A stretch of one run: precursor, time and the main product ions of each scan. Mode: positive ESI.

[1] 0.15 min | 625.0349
331.9532: 1, 393.9702: 2,
413.9773: 2, 415.9724: 2,
455.9875: 2, 475.9935: 2,
477.9887: 4, 540.0057: 11,
541.0093: 2, 558.0164: 4,
622.0288: 100, 623.0321: 18

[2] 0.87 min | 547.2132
144.0807: 4, 146.0590: 10,
159.0931: 3, 188.0706: 73,
189.0740: 17, 205.0974: 16,
206.0995: 2, 362.0963: 2,
365.1053: 100, 366.1091: 12,
367.1039: 2, 494.0022: 2

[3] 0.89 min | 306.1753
72.0814: 4, 84.0456: 7,
84.0819: 31, 85.0821: 4,
86.0987: 6, 100.9889: 9,
102.0540: 5, 103.0534: 5,
111.0907: 5, 118.9997: 5,
120.0800: 29, 129.1028: 100,
130.1051: 13, 136.0757: 5,
139.0841: 4, 146.9979: 5,
165.0088: 11, 168.1053: 4,
169.0996: 8, 181.0946: 4,
183.0158: 6, 183.1483: 4,
186.1244: 11, 195.1116: 6,
205.0967: 6, 213.1252: 5,
240.1338: 21, 297.1536: 6

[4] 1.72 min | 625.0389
331.9539: 1, 393.9705: 2,
413.9776: 2, 415.9723: 2,
455.9882: 2, 475.9926: 2,
477.9885: 4, 540.0060: 11,
541.0104: 1, 558.0163: 4,
622.0290: 100, 623.0320: 19

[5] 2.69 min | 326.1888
61.0117: 4, 72.0818: 10,
84.0817: 20, 104.0521: 16,
110.0983: 3, 116.0704: 4,
129.1017: 100, 130.1049: 6,
148.0594: 4, 155.1206: 12,
158.1008: 4, 161.0770: 3,
203.1210: 6, 216.1336: 21,
256.1668: 3, 259.1289: 4,
276.1495: 5, 297.1959: 6,
315.2016: 4

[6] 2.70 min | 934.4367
199.1082: 12, 282.1436: 20,
300.1545: 9, 302.1353: 12,
401.2056: 13, 411.1898: 9,
429.1969: 31, 470.2255: 12,
488.2379: 11, 500.2381: 41,
581.2521: 10, 599.2982: 26,
600.2982: 11, 617.2731: 21,
652.2929: 14, 653.2934: 8,
670.3047: 31, 671.3113: 12,
688.3167: 44, 689.3203: 14,
746.3534: 65, 747.3561: 26,
751.3576: 14, 769.3729: 25,
770.3737: 10, 787.3813: 40,
788.3859: 17, 934.4360: 100

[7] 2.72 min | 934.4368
199.1082: 10, 282.1446: 17,
300.1565: 10, 302.1346: 11,
401.2006: 11, 411.1857: 12,
429.1981: 39, 452.2117: 9,
470.2257: 12, 500.2346: 37,
501.2382: 9, 581.2540: 14,
599.2941: 29, 600.2808: 9,
617.2770: 19, 652.2948: 13,
670.3045: 29, 671.3130: 12,
688.3153: 36, 689.3220: 20,
746.3577: 67, 747.3603: 26,
751.3615: 9, 769.3737: 23,
770.3704: 11, 787.3846: 40,
788.3885: 21, 934.4354: 100

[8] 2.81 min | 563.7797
70.0664: 5, 84.0448: 7,
129.1009: 11, 130.0487: 9,
147.0779: 32, 181.0961: 12,
227.1018: 11, 233.1298: 7,
244.1306: 100, 245.1322: 13,
246.1353: 13, 280.1578: 6,
377.2162: 9, 389.1909: 6,
504.2495: 5

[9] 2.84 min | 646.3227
86.0968: 7, 102.0525: 3,
129.1031: 3, 155.0826: 5,
158.0925: 3, 175.1185: 11,
200.1004: 3, 226.0825: 4,
244.0925: 15, 269.1252: 4,
271.1747: 5, 283.1413: 3,
294.1586: 4, 311.1778: 8,
312.1664: 3, 357.1792: 6,
384.2606: 4, 411.1881: 4,
439.6658: 3, 459.2419: 4,
482.2303: 3, 509.2333: 4,
515.3361: 3, 527.2919: 22,
528.2941: 3, 626.3636: 7,
644.0164: 10, 644.3735: 100

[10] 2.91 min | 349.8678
70.0659: 5, 72.0819: 15,
84.0450: 3, 84.0819: 24,
104.0533: 10, 110.0727: 9,
110.0970: 4, 129.1018: 100,
130.1030: 6, 139.0880: 3,
155.1174: 12, 168.0995: 3,
183.1563: 2, 189.0656: 3,
195.1105: 4, 198.1245: 7,
201.0890: 4, 203.1260: 4,
211.1203: 6, 216.1343: 15,
222.1229: 2, 240.1357: 4,
253.1479: 2, 286.1645: 2,
297.1913: 3, 315.2067: 4,
347.1871: 7

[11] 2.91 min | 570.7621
70.0664: 10, 101.0720: 5,
110.0714: 20, 111.0763: 3,
133.0590: 3, 197.1314: 4,
199.1062: 6, 211.1160: 4,
213.0866: 6, 215.1397: 41,
216.1380: 5, 217.0806: 3,
217.1178: 44, 218.1241: 4,
225.1186: 3, 230.1136: 100,
231.1179: 5, 243.1354: 18,
245.0787: 4, 329.1860: 6,
352.1970: 4, 411.1577: 3,
455.1883: 9, 456.1898: 4,
465.1726: 5, 483.1808: 18,
484.1839: 8, 568.2764: 5

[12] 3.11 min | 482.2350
70.0670: 25, 101.0707: 45,
110.0719: 77, 183.1480: 29,
207.1240: 31, 217.1189: 100,
235.1204: 32, 252.0806: 35,
266.1233: 33, 296.1591: 28,
314.1711: 52, 341.1509: 38,
341.6552: 25, 347.1514: 41,
356.1558: 47, 359.1152: 33,
363.1761: 54, 363.6607: 32,
377.1283: 31, 378.6642: 31,
379.1626: 30, 419.1768: 42,
419.6794: 38, 425.1787: 27,
434.1816: 65, 434.6812: 28,
443.1887: 35, 475.1803: 35

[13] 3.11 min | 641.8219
110.0705: 6, 150.0564: 9,
166.0602: 11, 173.1269: 26,
183.1470: 6, 217.1178: 59,
235.1167: 15, 241.1132: 7,
251.1067: 13, 266.1207: 7,
269.1053: 27, 314.1711: 100,
315.1742: 13, 324.6555: 10,
363.1772: 13, 364.1815: 6,
366.1738: 7, 380.1724: 21,
380.6716: 10, 391.1682: 7,
397.1650: 21, 398.1684: 6,
485.2402: 10, 485.7417: 7,
573.3135: 9, 603.2787: 6,
631.2755: 6, 641.8237: 11

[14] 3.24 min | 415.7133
70.0666: 10, 84.0454: 9,
101.0724: 7, 104.0539: 9,
110.0712: 7, 112.0883: 9,
129.1042: 9, 155.0832: 6,
157.1117: 5, 183.1240: 11,
183.1511: 11, 195.0749: 6,
200.1026: 16, 201.0870: 17,
202.0910: 7, 213.0847: 10,
227.1126: 23, 255.1092: 17,
269.1504: 8, 272.1363: 100,
273.1356: 12, 315.1775: 54,
316.1765: 8, 358.1583: 9,
375.1807: 34, 386.1513: 7,
403.1747: 53, 404.1774: 13

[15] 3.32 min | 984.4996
157.0970: 8, 185.0912: 7,
227.1032: 3, 274.0924: 4,
324.1557: 5, 329.1820: 3,
411.1878: 14, 412.1884: 3,
437.2393: 7, 461.2359: 3,
496.2770: 4, 524.2714: 16,
525.2732: 6, 574.3178: 3,
638.3158: 8, 639.3170: 3,
721.3513: 3, 739.3601: 11,
740.3680: 4, 800.4154: 6,
820.4193: 7, 821.4158: 4,
838.4314: 22, 839.4290: 11,
897.4672: 4, 966.4835: 3,
967.4803: 4, 984.4988: 100

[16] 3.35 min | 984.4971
157.0963: 10, 185.0902: 8,
246.1445: 3, 274.0906: 4,
282.1446: 4, 324.1544: 5,
411.1863: 15, 412.1935: 3,
437.2371: 7, 438.2417: 3,
461.2348: 5, 496.2771: 4,
524.2715: 15, 525.2738: 6,
638.3136: 8, 721.3424: 4,
739.3581: 11, 740.3588: 4,
800.4164: 5, 820.4171: 7,
821.4195: 4, 838.4293: 23,
839.4245: 7, 897.4683: 3,
898.4698: 3, 966.4862: 4,
967.4754: 4, 984.4975: 100

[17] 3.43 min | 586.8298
86.0970: 47, 129.1015: 24,
133.0611: 67, 147.0758: 21,
169.1330: 100, 197.1284: 66,
199.1798: 14, 212.1033: 20,
230.1122: 27, 231.1703: 18,
240.0980: 31, 241.0822: 12,
244.1295: 21, 246.1431: 32,
258.1078: 20, 268.1667: 20,
328.2227: 95, 329.2254: 13,
338.1373: 20, 347.1357: 12,
365.1425: 12, 381.2521: 12,
422.2443: 17, 423.2430: 14,
509.3382: 17, 544.8068: 13,
545.3062: 13, 567.3109: 13

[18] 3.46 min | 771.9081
84.0821: 17, 101.1075: 7,
129.1019: 33, 147.0748: 15,
155.1162: 7, 172.1449: 6,
182.1298: 11, 183.1140: 5,
183.1488: 26, 200.1417: 13,
233.1289: 18, 244.1295: 25,
261.1224: 7, 264.1722: 5,
271.2134: 12, 272.2162: 7,
281.1969: 24, 282.1840: 11,
299.2078: 62, 300.2100: 14,
357.2108: 11, 480.2194: 5,
559.3228: 5, 622.8055: 9,
623.3127: 7, 698.8706: 6,
699.3774: 7, 771.9072: 100

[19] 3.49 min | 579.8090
70.0668: 8, 84.0814: 8,
86.0978: 16, 129.1032: 21,
130.0500: 14, 133.0609: 32,
147.0773: 35, 171.1145: 8,
181.0973: 11, 187.1462: 7,
199.1072: 11, 216.1399: 5,
222.0869: 9, 226.1199: 9,
227.1030: 11, 231.0987: 5,
244.1283: 100, 245.1301: 15,
246.1427: 13, 294.1794: 5,
337.1585: 6, 354.1755: 7,
444.2484: 14, 448.2265: 7,
455.2362: 6, 456.2056: 5,
457.2386: 6, 553.2740: 5

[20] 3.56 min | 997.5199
185.0919: 3, 185.1645: 4,
213.1589: 5, 324.1559: 11,
342.2006: 3, 411.1889: 5,
411.2213: 3, 429.2351: 4,
437.2393: 10, 438.2440: 2,
455.2139: 4, 472.2388: 5,
508.2792: 3, 524.2726: 5,
526.2877: 5, 552.2676: 5,
569.2932: 100, 570.2961: 33,
571.3000: 7, 656.3249: 24,
657.3265: 9, 752.3838: 7,
753.3859: 3, 785.3680: 4,
786.3719: 2, 865.4669: 18,
866.4689: 10, 997.5193: 55

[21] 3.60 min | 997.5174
185.1626: 5, 195.1103: 3,
213.1624: 5, 324.1556: 8,
330.1632: 4, 395.1910: 4,
411.1860: 7, 429.2293: 6,
437.2412: 13, 455.2122: 4,
472.2403: 6, 508.2760: 4,
524.2684: 4, 526.2803: 5,
552.2703: 7, 569.2919: 100,
570.2943: 30, 571.2894: 5,
656.3191: 23, 657.3332: 7,
658.3338: 4, 752.3801: 8,
785.3687: 5, 786.3680: 4,
865.4646: 15, 866.4642: 10,
867.4598: 4, 997.5150: 39

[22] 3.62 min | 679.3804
70.0669: 2, 129.1017: 3,
130.0511: 4, 147.0760: 17,
169.1328: 3, 183.1465: 2,
196.1344: 2, 197.1286: 2,
216.1356: 2, 226.1210: 2,
227.1022: 5, 230.1380: 4,
244.1284: 100, 245.1307: 14,
246.1375: 2, 291.1354: 2,
309.1429: 2, 407.1913: 2,
409.7221: 2, 440.2476: 2,
516.8076: 2, 524.3140: 2,
622.3209: 2, 637.3583: 6,
637.8600: 4, 652.3607: 7,
652.8670: 5, 661.3682: 3

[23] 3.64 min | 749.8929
86.0973: 53, 129.1015: 30,
133.0605: 91, 136.0752: 46,
169.1332: 52, 197.1281: 40,
199.1819: 30, 227.1757: 29,
246.1449: 93, 268.1648: 75,
280.1176: 61, 299.1385: 28,
377.1499: 52, 381.2498: 51,
407.1606: 61, 417.1455: 57,
425.1683: 40, 435.1554: 42,
585.3031: 30, 586.3095: 29,
600.3091: 37, 600.8101: 45,
707.8708: 66, 708.3724: 57,
708.8748: 30, 722.8776: 100,
723.3799: 91, 723.8798: 48

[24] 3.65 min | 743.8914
169.1311: 11, 183.1469: 15,
186.0881: 11, 199.1075: 11,
211.1420: 14, 236.1069: 11,
261.1439: 12, 264.0970: 32,
266.1153: 20, 276.0988: 11,
284.1245: 38, 294.1081: 71,
294.1766: 11, 295.1093: 15,
312.1189: 100, 312.1935: 13,
330.1286: 32, 363.1615: 17,
365.1823: 19, 393.1782: 29,
394.1806: 12, 411.1899: 18,
429.1966: 14, 520.7935: 26,
521.2899: 22, 717.3825: 11,
729.3929: 25, 730.3907: 15

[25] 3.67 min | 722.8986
129.1015: 2, 130.0494: 2,
147.0764: 15, 169.1328: 2,
197.1271: 2, 204.0855: 2,
216.1352: 2, 227.1038: 5,
244.1293: 100, 245.1318: 16,
246.1359: 2, 251.1397: 3,
279.1344: 3, 281.1494: 4,
299.1605: 3, 309.1434: 3,
317.1721: 3, 440.2509: 4,
441.2567: 2, 524.7888: 2,
643.3769: 2, 680.8774: 3,
681.3796: 5, 695.8796: 5,
696.3829: 6, 696.8876: 2,
713.8936: 2, 714.3874: 2

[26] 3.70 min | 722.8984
70.0661: 2, 129.1039: 3,
130.0502: 2, 136.0751: 2,
147.0758: 13, 169.1339: 2,
173.1285: 2, 216.0956: 2,
216.1332: 4, 227.1036: 3,
244.1291: 100, 245.1318: 11,
246.1392: 3, 251.1388: 5,
263.1388: 2, 279.1344: 3,
281.1496: 5, 299.1587: 4,
309.1448: 2, 317.1704: 3,
440.2510: 4, 611.2616: 2,
643.3781: 2, 680.8743: 3,
681.3812: 4, 695.8856: 4,
696.3904: 3, 714.3988: 2

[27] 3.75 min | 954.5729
227.1024: 1, 245.1126: 1,
297.1585: 1, 326.1706: 1,
327.2125: 2, 343.1318: 1,
386.2477: 1, 397.2190: 1,
414.2474: 2, 490.2002: 1,
514.2349: 1, 567.3142: 1,
605.3650: 1, 628.3609: 1,
718.3435: 2, 841.4932: 1,
854.4408: 1, 954.5740: 100

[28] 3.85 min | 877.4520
173.1292: 31, 187.1430: 22,
201.1234: 46, 215.1390: 44,
217.0819: 14, 247.1292: 21,
284.1602: 71, 298.1772: 15,
302.1710: 100, 303.1743: 17,
316.1511: 25, 330.1656: 16,
397.2462: 56, 398.2497: 15,
415.2563: 33, 431.2139: 36,
463.2031: 31, 498.2943: 24,
516.3005: 37, 517.3059: 15,
599.3050: 13, 613.3197: 37,
631.3306: 48, 632.3316: 14,
712.3873: 36, 730.3985: 47,
731.4037: 18, 877.4523: 58

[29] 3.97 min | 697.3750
86.0972: 27, 129.1015: 12,
175.1181: 13, 201.1233: 60,
226.1187: 13, 229.1185: 20,
288.1988: 8, 387.2728: 14,
477.7873: 17, 478.2914: 9,
491.7877: 19, 492.2865: 12,
500.3564: 13, 534.3305: 29,
534.8313: 17, 539.3262: 10,
590.8754: 10, 591.3773: 13,
628.4146: 17, 629.4170: 9,
639.3839: 7, 639.8756: 9,
640.3821: 7, 648.3875: 100,
648.8887: 76, 649.3909: 34,
649.8923: 7, 697.3739: 64

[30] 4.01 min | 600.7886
70.0657: 6, 104.0528: 5,
129.1013: 7, 146.0591: 12,
159.0933: 17, 183.1494: 19,
188.0703: 100, 189.0735: 13,
205.0973: 34, 211.1430: 11,
217.1337: 6, 226.1555: 4,
228.1189: 4, 244.1280: 4,
246.1326: 9, 249.1203: 4,
263.1401: 5, 309.1830: 4,
312.1537: 7, 318.1789: 8,
326.2086: 5, 353.1673: 7,
415.2357: 13, 416.2326: 4,
440.1980: 4, 540.2522: 5,
570.2618: 7, 588.2746: 4

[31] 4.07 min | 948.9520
129.1017: 46, 187.1081: 58,
233.1271: 29, 243.1075: 29,
261.1228: 48, 321.1203: 67,
333.1193: 56, 351.1305: 90,
369.1405: 59, 390.1794: 32,
468.1886: 64, 480.1888: 30,
495.2263: 26, 498.1976: 100,
499.2034: 31, 516.2116: 38,
581.2708: 66, 593.2737: 28,
611.2828: 58, 612.2834: 33,
825.3997: 36, 825.9066: 43,
840.4089: 56, 840.9064: 51,
841.4111: 34, 921.4322: 30,
921.9338: 34, 948.9540: 27

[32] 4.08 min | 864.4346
129.1023: 100, 136.0752: 42,
187.1078: 92, 200.1395: 36,
233.1288: 55, 243.1084: 50,
244.1283: 55, 261.1233: 80,
315.2023: 40, 321.1193: 59,
333.1201: 36, 351.1298: 65,
369.1402: 51, 390.1775: 44,
424.1863: 63, 468.1869: 52,
495.2237: 46, 498.1986: 66,
516.2079: 34, 581.2728: 43,
611.2809: 56, 623.3191: 56,
809.4202: 40, 825.4042: 45,
825.9059: 34, 840.4084: 66,
840.9107: 49, 841.4044: 31

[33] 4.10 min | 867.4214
129.1017: 100, 136.0748: 32,
187.1071: 92, 200.1389: 37,
233.1275: 49, 243.1077: 31,
244.1286: 31, 261.1225: 66,
315.2023: 44, 321.1186: 55,
333.1182: 42, 351.1297: 64,
369.1400: 57, 390.1754: 29,
424.1851: 57, 468.1869: 51,
495.2222: 41, 498.1970: 66,
516.2054: 42, 581.2692: 36,
611.2806: 49, 623.3158: 45,
809.4171: 37, 825.4011: 38,
825.9020: 42, 840.4066: 61,
840.9062: 73, 841.4066: 41

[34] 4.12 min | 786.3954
120.0803: 9, 129.1015: 17,
132.0764: 26, 136.0751: 16,
187.1069: 20, 215.1131: 7,
217.1331: 12, 226.0817: 24,
233.1276: 27, 235.1428: 8,
243.1076: 100, 244.1254: 30,
245.1275: 10, 261.1226: 35,
262.1252: 8, 315.2003: 6,
373.1502: 13, 390.1756: 65,
391.1794: 13, 424.1863: 27,
425.1867: 7, 495.2238: 17,
496.2267: 6, 503.2606: 11,
521.2388: 6, 623.3170: 19,
624.3198: 7, 755.3383: 6

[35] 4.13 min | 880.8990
148.0583: 15, 183.1464: 16,
212.1031: 31, 217.0816: 14,
235.0921: 44, 256.1282: 18,
257.1341: 38, 331.1263: 25,
332.1115: 24, 349.1367: 40,
422.2402: 18, 484.2405: 15,
534.2192: 22, 565.2042: 15,
604.2173: 15, 605.2133: 25,
605.2543: 54, 606.2525: 20,
622.2281: 48, 623.2316: 14,
647.3054: 14, 690.3424: 32,
700.3255: 17, 718.3395: 100,
719.3427: 50, 815.3438: 21,
832.3630: 48, 833.3668: 21

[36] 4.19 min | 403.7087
70.0665: 14, 102.0559: 5,
103.0590: 4, 110.0722: 8,
120.0809: 100, 121.0848: 5,
141.1017: 16, 148.0611: 5,
169.0967: 11, 217.1329: 22,
219.1491: 48, 220.1518: 9,
222.1304: 5, 227.1015: 8,
245.1155: 29, 247.1437: 21,
300.1708: 7, 318.1836: 9,
321.1950: 6

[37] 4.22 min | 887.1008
70.0661: 3, 120.0808: 4,
126.0566: 3, 147.0756: 7,
195.1155: 2, 217.1375: 3,
227.1046: 2, 244.1286: 34,
245.1313: 9, 246.1305: 2,
278.1476: 5, 296.1588: 5,
324.1480: 2, 341.1823: 100,
342.1853: 18, 343.1853: 2,
367.2371: 3, 377.2212: 2,
395.2279: 6, 450.2755: 2,
488.2529: 4, 498.2846: 2,
526.2704: 6, 527.2647: 2,
645.3394: 3, 673.3380: 4,
674.3475: 2, 796.8798: 2

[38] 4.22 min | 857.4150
101.0707: 6, 130.0639: 4,
133.0611: 4, 201.1259: 5,
220.0918: 5, 244.1292: 8,
297.1177: 16, 298.1191: 16,
299.1217: 4, 309.1176: 3,
315.1640: 4, 333.1818: 7,
341.1824: 18, 398.1861: 12,
426.1761: 100, 427.1819: 27,
428.1826: 4, 432.2464: 4,
480.2219: 4, 497.2487: 17,
498.2480: 5, 525.2460: 48,
526.2520: 17, 638.3269: 17,
639.3310: 10, 725.3598: 5,
832.4183: 4, 832.9260: 4

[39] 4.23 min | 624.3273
120.0807: 6, 129.1021: 4,
186.1241: 2, 199.1082: 2,
217.1335: 3, 219.1492: 2,
227.1026: 4, 240.1338: 2,
245.1286: 2, 247.1435: 2,
264.1228: 3, 297.1589: 3,
326.1713: 2, 327.1712: 2,
345.1805: 4, 393.9702: 3,
396.1926: 2, 413.9785: 2,
415.9713: 1, 426.2023: 2,
444.2149: 3, 455.9873: 2,
462.2315: 1, 475.9936: 3,
477.9894: 5, 540.0064: 12,
558.0163: 4, 622.0287: 100

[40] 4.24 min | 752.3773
110.0722: 8, 120.0789: 10,
136.0743: 7, 147.0777: 15,
217.1321: 7, 244.1290: 60,
245.1299: 12, 251.1377: 7,
263.1391: 13, 270.1210: 11,
279.1326: 7, 281.1492: 8,
296.1587: 11, 299.1589: 14,
309.1431: 7, 341.1825: 100,
342.1857: 21, 345.1649: 7,
363.1706: 6, 377.2179: 7,
378.2017: 11, 395.2274: 11,
408.2133: 7, 516.7264: 14,
526.2680: 8, 621.7993: 10,
634.3305: 17, 670.2814: 11

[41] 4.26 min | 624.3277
120.0803: 2, 129.1022: 1,
227.1036: 1, 331.9533: 1,
345.1805: 1, 393.9709: 3,
413.9770: 2, 415.9715: 1,
455.9863: 2, 475.9940: 3,
477.9893: 4, 540.0061: 11,
541.0082: 1, 558.0172: 4,
622.0291: 100

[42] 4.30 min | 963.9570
147.0761: 8, 244.1300: 100,
245.1312: 17, 251.1402: 8,
279.1350: 11, 281.1508: 12,
299.1616: 10, 309.1457: 19,
317.1716: 9, 327.1558: 15,
345.1665: 12, 378.2036: 24,
408.2136: 27, 409.2187: 6,
426.2249: 13, 444.2368: 11,
541.2682: 10, 571.2773: 13,
652.3459: 10, 652.8485: 8,
733.8774: 10, 734.3780: 10,
937.4841: 12, 937.9813: 14,
938.4830: 6, 955.4914: 25,
955.9908: 27, 956.4929: 14

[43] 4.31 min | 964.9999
147.0768: 9, 244.1302: 100,
245.1324: 16, 251.1398: 8,
279.1346: 15, 281.1506: 15,
299.1632: 12, 309.1460: 24,
317.1722: 11, 327.1566: 18,
345.1668: 11, 378.2043: 27,
408.2154: 28, 409.2177: 8,
426.2255: 14, 444.2362: 13,
541.2702: 8, 571.2794: 12,
652.3474: 9, 652.8466: 7,
733.8762: 9, 734.3822: 8,
816.4357: 7, 937.4798: 9,
937.9852: 11, 955.4923: 19,
955.9949: 20, 956.4937: 14

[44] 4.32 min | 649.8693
101.0719: 16, 136.0759: 100,
137.0786: 9, 183.1500: 9,
211.1449: 9, 231.1714: 17,
235.1448: 20, 244.1283: 6,
245.1312: 5, 255.1347: 6,
263.1401: 12, 264.1374: 7,
273.1256: 6, 314.6719: 13,
339.2045: 30, 340.2078: 8,
386.2099: 6, 411.2329: 6,
411.7346: 5, 435.2454: 8,
444.2488: 7, 483.2612: 12,
485.2747: 5, 502.2693: 9,
513.2743: 11, 531.2847: 14,
532.2850: 5, 567.3060: 8

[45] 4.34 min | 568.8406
84.0818: 16, 86.0972: 14,
101.0716: 19, 129.1030: 21,
132.1012: 13, 136.0759: 100,
137.0791: 9, 181.1344: 10,
183.1496: 34, 197.1656: 14,
211.1445: 28, 231.1713: 16,
235.1445: 13, 247.1079: 8,
247.1439: 13, 264.1353: 13,
292.1300: 9, 292.1660: 10,
339.2037: 61, 340.2076: 13,
372.2272: 9, 377.2546: 10,
387.2402: 19, 405.2522: 59,
406.2543: 17, 502.2724: 20,
502.3015: 26, 503.3026: 9

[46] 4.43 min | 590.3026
159.1120: 61, 187.1079: 26,
216.1233: 79, 226.1172: 22,
234.1332: 44, 295.1407: 42,
296.1440: 24, 311.1440: 21,
323.1721: 61, 329.1515: 45,
339.1370: 36, 347.1609: 20,
357.1475: 56, 375.1588: 28,
392.1942: 100, 393.1936: 33,
410.2026: 64, 424.6958: 21,
448.2083: 41, 456.1960: 37,
457.2065: 32, 457.7101: 23,
466.2157: 23, 486.2060: 29,
504.2179: 70, 505.2188: 33,
522.2293: 47, 540.2349: 43

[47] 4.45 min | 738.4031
86.0977: 30, 183.1495: 29,
211.1440: 31, 217.1335: 33,
226.1544: 33, 231.1700: 71,
245.1290: 21, 263.1391: 100,
395.2066: 42, 410.2089: 32,
410.7131: 21, 441.3080: 31,
443.7299: 42, 444.2312: 24,
458.7366: 32, 459.2393: 26,
500.2737: 54, 500.7745: 37,
501.2779: 22, 515.2795: 48,
515.7782: 31, 556.8128: 21,
571.8231: 23, 615.3553: 49,
615.8578: 46, 630.3591: 46,
630.8611: 50, 631.3632: 21

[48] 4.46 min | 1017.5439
120.0804: 3, 203.1221: 3,
231.1131: 3, 323.1725: 9,
324.1742: 4, 378.1885: 2,
392.1929: 5, 404.1647: 4,
410.2046: 7, 412.2175: 3,
470.2376: 3, 475.2398: 5,
476.2438: 3, 481.2677: 3,
491.2646: 5, 509.2747: 6,
543.3209: 5, 640.3667: 100,
641.3699: 35, 642.3707: 7,
656.3396: 2, 700.3505: 5,
727.3976: 4, 787.4354: 19,
788.4384: 8, 886.4511: 10,
887.4481: 5, 1017.5443: 43

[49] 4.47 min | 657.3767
86.0971: 41, 183.1490: 51,
211.1434: 45, 231.1695: 100,
381.2086: 33, 395.2052: 84,
395.7092: 35, 396.2120: 32,
404.7267: 37, 405.2245: 37,
410.2117: 61, 410.7145: 31,
419.2162: 86, 419.7180: 40,
441.3066: 33, 443.7318: 51,
458.7365: 49, 459.2378: 29,
467.7447: 57, 468.2435: 31,
500.2751: 60, 500.7757: 49,
515.2796: 53, 515.7818: 35,
524.2830: 42, 557.3176: 29,
615.3563: 33, 630.3593: 36

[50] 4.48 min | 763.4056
120.0814: 3, 129.1024: 3,
130.0507: 5, 136.0740: 4,
147.0760: 21, 148.0800: 3,
183.1487: 4, 212.1027: 4,
217.1320: 7, 227.1030: 6,
235.1446: 9, 244.1291: 100,
245.1311: 19, 263.1382: 5,
281.1230: 4, 282.1314: 3,
299.1348: 4, 337.2230: 15,
345.1787: 4, 360.1905: 4,
365.2181: 11, 394.2122: 3,
412.2210: 4, 576.3030: 4,
581.3444: 3, 609.3364: 7,
610.3386: 4, 655.3453: 6

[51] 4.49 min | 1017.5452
203.1211: 3, 226.1189: 3,
231.1147: 3, 323.1709: 10,
378.1828: 4, 392.1951: 3,
404.1640: 6, 410.2021: 7,
475.2332: 4, 481.2759: 3,
491.2639: 7, 492.2630: 3,
509.2737: 6, 543.3181: 6,
544.3242: 3, 623.3537: 3,
640.3678: 100, 641.3697: 33,
642.3760: 7, 656.3373: 3,
700.3529: 5, 727.3962: 3,
787.4292: 16, 788.4401: 6,
789.4362: 3, 886.4478: 10,
887.4573: 6, 1017.5438: 40

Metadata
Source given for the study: food metagenome
MS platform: maXis
Study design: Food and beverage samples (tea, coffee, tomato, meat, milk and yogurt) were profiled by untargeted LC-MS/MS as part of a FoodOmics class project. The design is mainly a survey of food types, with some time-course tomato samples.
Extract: ethanol
Method: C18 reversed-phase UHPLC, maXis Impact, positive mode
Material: yogurt
Project: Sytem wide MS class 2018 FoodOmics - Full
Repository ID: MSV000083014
